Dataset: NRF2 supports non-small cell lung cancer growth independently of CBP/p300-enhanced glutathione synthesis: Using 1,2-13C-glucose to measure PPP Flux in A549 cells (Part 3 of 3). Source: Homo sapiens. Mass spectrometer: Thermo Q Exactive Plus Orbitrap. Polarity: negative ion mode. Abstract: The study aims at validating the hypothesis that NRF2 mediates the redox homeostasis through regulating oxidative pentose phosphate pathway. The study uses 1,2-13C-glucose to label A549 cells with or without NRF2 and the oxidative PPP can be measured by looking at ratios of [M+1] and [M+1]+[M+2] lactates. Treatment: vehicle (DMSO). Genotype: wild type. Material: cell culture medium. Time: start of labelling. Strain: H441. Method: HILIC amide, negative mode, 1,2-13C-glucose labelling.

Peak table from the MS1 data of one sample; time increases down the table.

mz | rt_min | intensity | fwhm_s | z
278.293 | 4.98 | 1.2e5 | 3 | -
132.922 | 4.98 | 9.2e5 | 24 | -
175.001 | 4.98 | 1.1e5 | 25 | -
60.019 | 4.99 | 2.6e5 | 3 | -
210.931 | 4.99 | 7.6e5 | 70 | -
194.896 | 4.99 | 1.5e5 | 13 | -
176.843 | 4.99 | 1.0e5 | 43 | -
125.899 | 5.00 | 2.2e5 | 4 | -
306.252 | 5.00 | 2.4e5 | 5 | -
154.938 | 5.00 | 1.2e5 | 10 | -
60.001 | 5.00 | 1.7e5 | 4 | -
194.817 | 5.00 | 1.2e5 | 4 | -
257.961 | 5.00 | 9.6e4 | 21 | -
388.562 | 5.01 | 5.2e5 | 14 | -
511.759 | 5.01 | 3.2e5 | 11 | -
116.923 | 5.01 | 2.5e5 | 3 | -
306.653 | 5.01 | 1.1e5 | 4 | -
383.568 | 5.01 | 5.0e5 | 27 | -
169.877 | 5.01 | 2.6e5 | 17 | -
372.320 | 5.01 | 1.8e5 | 5 | -
271.798 | 5.02 | 1.7e5 | 3 | -
289.083 | 5.02 | 1.0e5 | 6 | -
137.026 | 5.02 | 1.0e5 | 3 | -
310.902 | 5.03 | 6.2e5 | 65 | -
154.994 | 5.03 | 1.7e5 | 14 | -
116.968 | 5.03 | 2.8e5 | 6 | -
62.003 | 5.03 | 2.3e5 | 6 | -
194.993 | 5.03 | 1.1e5 | 6 | -
155.064 | 5.03 | 1.1e5 | 2 | -
199.043 | 5.03 | 1.0e5 | 5 | -
269.249 | 5.03 | 1.0e5 | 14 | -
277.075 | 5.04 | 1.3e5 | 3 | -
95.980 | 5.04 | 1.0e5 | 6 | -
116.923 | 5.04 | 2.5e5 | 5 | -
116.969 | 5.05 | 2.5e5 | 1 | -
116.887 | 5.05 | 2.5e5 | 3 | -
101.060 | 5.05 | 1.1e5 | 8 | -
284.920 | 5.05 | 1.7e5 | 14 | -
306.452 | 5.05 | 2.8e5 | 5 | -
283.538 | 5.05 | 2.8e5 | 1 | -
310.849 | 5.05 | 1.7e5 | 3 | -
384.061 | 5.06 | 1.3e5 | 3 | -
155.063 | 5.06 | 1.2e5 | 3 | -
234.872 | 5.06 | 1.1e5 | 14 | -
364.889 | 5.06 | 9.8e4 | 20 | -
184.937 | 5.06 | 2.2e5 | 62 | -
248.987 | 5.06 | 1.1e5 | 4 | -
184.380 | 5.06 | 1.1e5 | 5 | -
383.317 | 5.07 | 9.8e5 | 19 | -
125.899 | 5.07 | 2.4e5 | 3 | -
372.069 | 5.07 | 1.6e5 | 7 | -
365.064 | 5.07 | 1.2e5 | 10 | -
369.097 | 5.07 | 9.6e4 | 4 | -
511.091 | 5.08 | 5.8e5 | 23 | -
217.011 | 5.08 | 1.9e5 | 7 | -
76.969 | 5.08 | 1.8e5 | 47 | -
407.082 | 5.08 | 1.1e5 | 3 | -
371.728 | 5.08 | 9.8e4 | 2 | -
290.894 | 5.08 | 2.4e5 | 52 | -
162.955 | 5.08 | 1.0e5 | 5 | -
163.051 | 5.08 | 9.9e4 | 3 | -
116.923 | 5.09 | 2.5e5 | 5 | -
194.817 | 5.09 | 1.3e5 | 4 | -
226.875 | 5.09 | 1.2e5 | 5 | -
209.040 | 5.09 | 1.1e5 | 8 | -
389.314 | 5.09 | 1.1e5 | 7 | -
194.898 | 5.09 | 1.1e5 | 2 | -
248.960 | 5.09 | 1.1e5 | 5 | -
116.886 | 5.09 | 2.7e5 | 3 | -
420.903 | 5.09 | 1.9e5 | 32 | 1
511.425 | 5.10 | 6.4e5 | 19 | -
125.899 | 5.10 | 2.5e5 | 2 | -
512.093 | 5.11 | 1.9e5 | 2 | -
306.251 | 5.11 | 1.9e5 | 5 | -
407.416 | 5.11 | 1.1e5 | 3 | -
273.891 | 5.11 | 2.1e5 | 30 | -
518.418 | 5.11 | 1.5e5 | 7 | -
228.705 | 5.11 | 1.2e5 | 10 | -
135.894 | 5.11 | 1.0e5 | 8 | -
94.979 | 5.12 | 1.4e6 | 8 | -
116.968 | 5.12 | 2.7e5 | 4 | -
187.097 | 5.12 | 1.1e5 | 8 | -
343.561 | 5.12 | 1.1e5 | 2 | -
194.993 | 5.12 | 1.0e5 | 4 | -
342.925 | 5.12 | 1.5e5 | 22 | -
155.063 | 5.12 | 1.1e5 | 3 | -
226.874 | 5.12 | 1.1e5 | 8 | -
278.293 | 5.13 | 1.1e5 | 2 | -
311.169 | 5.13 | 2.2e5 | 54 | -
125.899 | 5.14 | 2.2e5 | 2 | -
271.798 | 5.14 | 1.5e5 | 2 | -
392.805 | 5.14 | 1.2e5 | 6 | -
519.087 | 5.14 | 9.9e4 | 9 | -
283.297 | 5.15 | 1.0e5 | 3 | -
336.899 | 5.15 | 1.5e5 | 18 | -
311.049 | 5.15 | 9.6e4 | 6 | -
134.046 | 5.16 | 1.1e6 | 35 | -
116.923 | 5.16 | 2.7e5 | 11 | -
125.899 | 5.16 | 2.3e5 | 4 | -
61.986 | 5.16 | 1.8e5 | 6 | -
137.026 | 5.16 | 1.0e5 | 8 | -
407.416 | 5.16 | 1.2e5 | 2 | -
154.946 | 5.17 | 1.5e6 | 51 | -
169.877 | 5.17 | 2.1e5 | 2 | -
95.980 | 5.18 | 1.0e5 | 4 | -
130.956 | 5.19 | 1.6e5 | 47 | -
287.912 | 5.19 | 1.1e5 | 10 | -
116.933 | 5.19 | 6.0e5 | 18 | -
116.886 | 5.19 | 2.8e5 | 5 | -
383.819 | 5.19 | 2.4e5 | 4 | -
510.763 | 5.19 | 1.6e5 | 4 | -
194.896 | 5.19 | 1.3e5 | 3 | -
283.297 | 5.19 | 1.2e5 | 3 | -
194.818 | 5.19 | 1.2e5 | 5 | -
200.023 | 5.19 | 9.8e4 | 9 | -
388.813 | 5.20 | 3.7e5 | 19 | -
116.932 | 5.20 | 2.5e5 | 50 | -
306.452 | 5.20 | 1.8e5 | 5 | -
248.987 | 5.20 | 1.0e5 | 3 | -
382.394 | 5.20 | 1.0e5 | 5 | -
293.536 | 5.20 | 1.2e5 | 3 | -
303.013 | 5.20 | 1.7e5 | 33 | -
424.081 | 5.20 | 1.2e5 | 7 | -
209.934 | 5.21 | 2.1e5 | 58 | -
244.357 | 5.21 | 1.2e5 | 6 | -
116.968 | 5.22 | 2.6e5 | 3 | -
60.031 | 5.22 | 1.6e5 | 4 | -
155.063 | 5.22 | 1.2e5 | 4 | -
178.910 | 5.22 | 1.0e5 | 12 | -
389.314 | 5.22 | 1.3e5 | 6 | -
99.924 | 5.23 | 2.8e5 | 1 | -
311.049 | 5.23 | 9.6e4 | 8 | -
222.968 | 5.24 | 1.0e5 | 6 | -
125.899 | 5.24 | 2.7e5 | 3 | -
116.886 | 5.24 | 2.6e5 | 3 | -
61.971 | 5.24 | 2.3e5 | 3 | -
389.063 | 5.25 | 2.1e5 | 6 | -
194.818 | 5.25 | 1.0e5 | 6 | -
288.909 | 5.25 | 2.2e5 | 53 | -
99.925 | 5.26 | 3.1e5 | 4 | -
310.849 | 5.26 | 1.6e5 | 3 | -
311.902 | 5.26 | 1.6e5 | 12 | -
194.896 | 5.26 | 1.0e5 | 5 | -
293.891 | 5.26 | 1.0e5 | 35 | -
94.979 | 5.27 | 1.4e6 | 3 | -
134.046 | 5.27 | 9.9e5 | 3 | -
292.892 | 5.27 | 4.3e5 | 59 | -
224.878 | 5.27 | 2.9e5 | 90 | -
62.003 | 5.27 | 2.3e5 | 2 | -
125.899 | 5.27 | 2.1e5 | 2 | -
154.994 | 5.27 | 2.1e5 | 47 | -
518.753 | 5.27 | 1.2e5 | 2 | -
297.153 | 5.27 | 1.1e5 | 15 | -
155.064 | 5.27 | 1.1e5 | 2 | -
316.982 | 5.27 | 1.6e5 | 60 | -
391.909 | 5.28 | 2.5e5 | 55 | -
125.899 | 5.28 | 2.8e5 | 3 | -
116.887 | 5.28 | 2.6e5 | 2 | -
61.972 | 5.28 | 2.4e5 | 2 | -
310.648 | 5.28 | 1.5e5 | 6 | -
324.915 | 5.28 | 1.4e5 | 28 | -
483.589 | 5.28 | 9.6e4 | 4 | -
462.950 | 5.28 | 9.7e4 | 8 | -
116.923 | 5.29 | 2.4e5 | 6 | -
252.979 | 5.29 | 1.7e5 | 31 | -
194.896 | 5.29 | 1.1e5 | 3 | -
257.961 | 5.29 | 9.5e4 | 9 | -
394.308 | 5.30 | 2.0e5 | 9 | -
61.989 | 5.30 | 1.7e5 | 2 | -
512.094 | 5.30 | 1.6e5 | 2 | -
155.007 | 5.30 | 1.2e5 | 3 | -
194.915 | 5.30 | 1.3e5 | 8 | -
116.968 | 5.31 | 2.5e5 | 6 | -
169.877 | 5.31 | 2.7e5 | 10 | -
139.937 | 5.31 | 2.1e5 | 46 | -
155.063 | 5.31 | 1.2e5 | 4 | -
142.517 | 5.31 | 1.1e5 | 1 | -
62.003 | 5.32 | 2.4e5 | 4 | -
372.320 | 5.32 | 9.9e4 | 11 | -
132.922 | 5.32 | 7.6e5 | 18 | -
334.939 | 5.33 | 1.4e5 | 21 | -
155.007 | 5.33 | 1.3e5 | 2 | -
248.987 | 5.33 | 1.0e5 | 5 | -
315.928 | 5.33 | 1.6e5 | 24 | -
401.078 | 5.33 | 9.6e4 | 2 | -
94.979 | 5.34 | 1.5e6 | 3 | -
99.925 | 5.34 | 3.3e5 | 4 | -
116.886 | 5.34 | 2.4e5 | 3 | -
394.057 | 5.34 | 1.2e5 | 5 | -
214.968 | 5.34 | 1.1e5 | 54 | -
198.983 | 5.34 | 1.1e5 | 15 | -
120.522 | 5.34 | 9.8e4 | 7 | -
392.555 | 5.34 | 9.7e4 | 3 | -
252.924 | 5.34 | 9.7e4 | 10 | -
120.021 | 5.35 | 3.4e5 | 3 | -
312.899 | 5.35 | 1.2e5 | 6 | -
304.928 | 5.35 | 1.2e5 | 10 | -
392.805 | 5.35 | 1.0e5 | 2 | -
125.899 | 5.35 | 2.4e5 | 6 | -
103.956 | 5.35 | 1.2e5 | 29 | -
194.896 | 5.36 | 1.1e5 | 3 | -
137.940 | 5.37 | 1.2e6 | 68 | -
483.839 | 5.37 | 1.1e5 | 10 | -
109.941 | 5.37 | 1.1e5 | 26 | -
94.979 | 5.37 | 1.5e6 | 3 | -
116.968 | 5.37 | 2.5e5 | 5 | -
116.923 | 5.37 | 2.2e5 | 8 | -
169.877 | 5.37 | 1.8e5 | 5 | -
310.849 | 5.38 | 1.4e5 | 8 | -
123.055 | 5.38 | 1.1e5 | 32 | -
134.046 | 5.38 | 1.0e6 | 5 | -
325.185 | 5.38 | 2.0e5 | 23 | -
155.008 | 5.38 | 1.3e5 | 3 | -
193.035 | 5.38 | 1.1e5 | 24 | -
116.933 | 5.39 | 5.6e5 | 26 | -
256.961 | 5.39 | 4.6e5 | 64 | -
173.003 | 5.39 | 2.8e5 | 26 | -
391.717 | 5.39 | 9.7e4 | 2 | -
99.925 | 5.39 | 3.1e5 | 8 | -
116.888 | 5.39 | 2.0e5 | 3 | -
120.021 | 5.40 | 3.1e5 | 2 | -
389.713 | 5.40 | 1.1e5 | 6 | -
155.063 | 5.40 | 1.2e5 | 5 | -
567.100 | 5.40 | 1.1e5 | 2 | -
134.046 | 5.41 | 1.1e6 | 10 | -
125.899 | 5.41 | 2.0e5 | 2 | -
136.947 | 5.41 | 1.4e5 | 31 | -
394.308 | 5.41 | 1.1e5 | 3 | -
250.982 | 5.42 | 3.6e5 | 55 | -
116.886 | 5.43 | 2.2e5 | 3 | -
120.021 | 5.44 | 2.8e5 | 4 | -
125.899 | 5.44 | 2.8e5 | 2 | -
116.923 | 5.44 | 2.1e5 | 4 | -
169.877 | 5.44 | 1.9e5 | 9 | -
137.027 | 5.44 | 1.1e5 | 17 | -
217.011 | 5.44 | 2.4e5 | 23 | -
60.019 | 5.46 | 2.4e5 | 4 | -
155.063 | 5.46 | 1.1e5 | 3 | -
62.003 | 5.46 | 2.3e5 | 3 | -
60.031 | 5.46 | 1.6e5 | 3 | -
116.968 | 5.47 | 2.3e5 | 4 | -
94.979 | 5.47 | 1.4e6 | 4 | -
172.965 | 5.48 | 9.7e4 | 15 | -
120.021 | 5.49 | 2.2e5 | 1 | -
154.938 | 5.49 | 1.2e5 | 5 | -
116.886 | 5.49 | 2.3e5 | 4 | -
116.923 | 5.49 | 2.1e5 | 4 | -
279.000 | 5.49 | 1.0e5 | 32 | -
125.899 | 5.50 | 2.8e5 | 5 | -
94.979 | 5.50 | 1.4e6 | 2 | -
76.969 | 5.50 | 1.7e5 | 22 | -
372.069 | 5.50 | 9.7e4 | 2 | -
120.021 | 5.51 | 2.7e5 | 2 | -
116.923 | 5.51 | 2.3e5 | 5 | -
220.971 | 5.51 | 1.5e5 | 49 | -
137.027 | 5.51 | 1.4e5 | 10 | -
371.393 | 5.51 | 1.1e5 | 3 | -
248.960 | 5.51 | 9.9e4 | 2 | -
194.896 | 5.51 | 9.7e4 | 12 | -
61.019 | 5.51 | 1.7e5 | 1 | -
118.926 | 5.51 | 7.8e5 | 20 | -
116.924 | 5.51 | 2.0e5 | 4 | -
125.899 | 5.52 | 2.5e5 | 3 | -
248.987 | 5.52 | 1.0e5 | 7 | -
127.075 | 5.52 | 9.7e4 | 15 | -
99.925 | 5.53 | 3.3e5 | 7 | -
226.876 | 5.53 | 1.3e5 | 7 | -
155.007 | 5.53 | 1.3e5 | 6 | -
518.418 | 5.53 | 9.7e4 | 2 | -
120.020 | 5.54 | 2.1e5 | 2 | -
60.031 | 5.54 | 1.6e5 | 3 | -
94.979 | 5.54 | 1.4e6 | 4 | -
116.968 | 5.54 | 2.0e5 | 3 | -
155.063 | 5.54 | 1.2e5 | 3 | -
154.996 | 5.55 | 1.1e5 | 4 | -
382.820 | 5.55 | 9.7e4 | 2 | -
123.901 | 5.57 | 7.7e5 | 29 | -
355.978 | 5.57 | 2.4e5 | 46 | -
328.071 | 5.57 | 1.2e5 | 5 | -
175.000 | 5.57 | 9.6e4 | 2 | -
313.931 | 5.58 | 1.3e6 | 82 | -
348.043 | 5.58 | 2.5e5 | 71 | -
386.870 | 5.58 | 1.1e5 | 8 | -
226.875 | 5.58 | 1.2e5 | 3 | -
278.001 | 5.59 | 8.5e5 | 65 | -
125.899 | 5.59 | 2.6e5 | 2 | -
120.021 | 5.59 | 2.4e5 | 3 | -
132.867 | 5.59 | 1.1e5 | 54 | -
96.968 | 5.59 | 1.5e6 | 2 | -
134.046 | 5.59 | 1.1e6 | 2 | -
62.003 | 5.59 | 2.5e5 | 6 | -
155.063 | 5.59 | 1.2e5 | 6 | -
116.968 | 5.60 | 2.1e5 | 6 | -
61.989 | 5.60 | 1.9e5 | 4 | -
155.007 | 5.60 | 1.4e5 | 5 | -
125.899 | 5.61 | 2.5e5 | 2 | -
120.021 | 5.61 | 2.0e5 | 1 | -
76.969 | 5.61 | 1.2e5 | 2 | -
518.753 | 5.61 | 9.6e4 | 6 | -
134.046 | 5.62 | 9.6e5 | 3 | -
116.923 | 5.62 | 1.9e5 | 4 | -
99.925 | 5.62 | 2.6e5 | 7 | -
116.886 | 5.62 | 1.9e5 | 6 | -
96.968 | 5.63 | 1.6e6 | 2 | -
388.562 | 5.63 | 2.3e5 | 2 | -
155.007 | 5.63 | 1.3e5 | 3 | -
125.899 | 5.63 | 2.4e5 | 2 | -
112.954 | 5.63 | 2.2e5 | 12 | -
76.969 | 5.64 | 1.5e5 | 5 | -
295.920 | 5.64 | 1.2e5 | 52 | -
293.945 | 5.66 | 1.1e5 | 6 | -
125.899 | 5.66 | 2.8e5 | 2 | -
120.021 | 5.66 | 2.1e5 | 7 | -
155.007 | 5.67 | 1.2e5 | 5 | -
96.968 | 5.67 | 1.5e6 | 3 | -
283.538 | 5.67 | 9.6e4 | 6 | -
118.932 | 5.68 | 2.3e5 | 13 | -
116.923 | 5.68 | 1.7e5 | 7 | -
155.063 | 5.69 | 1.1e5 | 4 | -
116.968 | 5.70 | 1.7e5 | 4 | -
125.899 | 5.70 | 2.4e5 | 3 | -
96.968 | 5.71 | 1.5e6 | 3 | -
116.924 | 5.71 | 1.1e5 | 1 | -
155.007 | 5.72 | 1.4e5 | 4 | -
76.969 | 5.72 | 1.3e5 | 3 | -
94.979 | 5.73 | 1.5e6 | 4 | -
116.923 | 5.73 | 1.5e5 | 6 | -
283.046 | 5.73 | 1.0e5 | 5 | -
125.899 | 5.74 | 2.8e5 | 2 | -
99.925 | 5.76 | 2.0e5 | 9 | -
306.252 | 5.76 | 1.7e5 | 2 | -
116.968 | 5.76 | 1.6e5 | 3 | -
60.031 | 5.76 | 1.6e5 | 4 | -
155.063 | 5.76 | 1.2e5 | 4 | -
200.023 | 5.76 | 1.0e5 | 6 | -
94.979 | 5.77 | 1.4e6 | 4 | -
125.899 | 5.77 | 3.0e5 | 1 | -
76.969 | 5.77 | 1.3e5 | 4 | -
60.014 | 5.77 | 1.1e5 | 5 | -
302.055 | 5.77 | 1.8e5 | 47 | -
137.026 | 5.77 | 9.6e4 | 9 | -
158.911 | 5.77 | 6.6e5 | 36 | -
169.877 | 5.78 | 1.7e5 | 2 | -
155.007 | 5.78 | 1.5e5 | 22 | -
125.899 | 5.78 | 2.3e5 | 2 | -
173.104 | 5.81 | 4.4e5 | 16 | -
425.124 | 5.81 | 2.6e5 | 34 | -
369.097 | 5.81 | 1.4e5 | 19 | -
327.087 | 5.81 | 1.3e5 | 20 | -
169.877 | 5.81 | 2.0e5 | 15 | -
116.968 | 5.81 | 1.2e5 | 5 | -
483.839 | 5.81 | 1.0e5 | 11 | -
116.933 | 5.82 | 5.1e5 | 5 | -
125.899 | 5.82 | 2.8e5 | 2 | -
145.097 | 5.83 | 1.3e5 | 7 | -
125.899 | 5.85 | 3.2e5 | 2 | -
147.029 | 5.85 | 1.9e5 | 93 | -
60.031 | 5.85 | 1.6e5 | 5 | -
155.063 | 5.85 | 1.2e5 | 5 | -
127.896 | 5.87 | 1.5e5 | 31 | -
154.938 | 5.87 | 1.3e5 | 3 | -
94.979 | 5.88 | 1.5e6 | 4 | -
134.046 | 5.88 | 1.0e6 | 5 | -
398.124 | 5.88 | 4.0e5 | 34 | -
354.086 | 5.88 | 1.2e5 | 7 | -
469.161 | 5.88 | 1.1e5 | 10 | -
125.899 | 5.88 | 3.2e5 | 3 | -
134.046 | 5.89 | 9.8e5 | 4 | -
123.901 | 5.89 | 9.7e5 | 16 | -
116.933 | 5.89 | 3.9e5 | 5 | -
186.077 | 5.89 | 1.9e5 | 13 | -
242.103 | 5.89 | 1.1e5 | 14 | -
293.176 | 5.91 | 1.7e5 | 24 | -
125.899 | 5.91 | 2.9e5 | 2 | -
96.968 | 5.92 | 1.3e6 | 2 | -
147.011 | 5.92 | 6.2e5 | 50 | 1
155.063 | 5.92 | 1.2e5 | 4 | -
94.979 | 5.94 | 1.3e6 | 4 | -
125.899 | 5.96 | 3.3e5 | 4 | -
60.019 | 5.96 | 2.2e5 | 5 | -
60.001 | 5.98 | 1.6e5 | 5 | -
116.923 | 5.98 | 9.8e4 | 6 | -
116.933 | 5.98 | 4.5e5 | 2 | -
134.046 | 5.99 | 9.5e5 | 5 | -
116.933 | 6.00 | 4.2e5 | 2 | -
60.031 | 6.01 | 1.5e5 | 4 | -
155.063 | 6.01 | 1.2e5 | 4 | -
116.968 | 6.02 | 1.3e5 | 4 | -
123.901 | 6.03 | 7.5e5 | 9 | -
125.899 | 6.03 | 2.6e5 | 3 | -
76.969 | 6.03 | 1.6e5 | 3 | -
306.252 | 6.03 | 1.2e5 | 4 | -
116.923 | 6.04 | 1.6e5 | 5 | -
146.907 | 6.04 | 1.2e5 | 5 | -
94.979 | 6.06 | 1.5e6 | 8 | 1
125.899 | 6.06 | 2.5e5 | 2 | -
134.046 | 6.06 | 1.0e6 | 1 | -
383.317 | 6.06 | 2.8e5 | 11 | -
511.425 | 6.06 | 1.5e5 | 7 | 3
136.990 | 6.07 | 6.3e5 | 123 | -
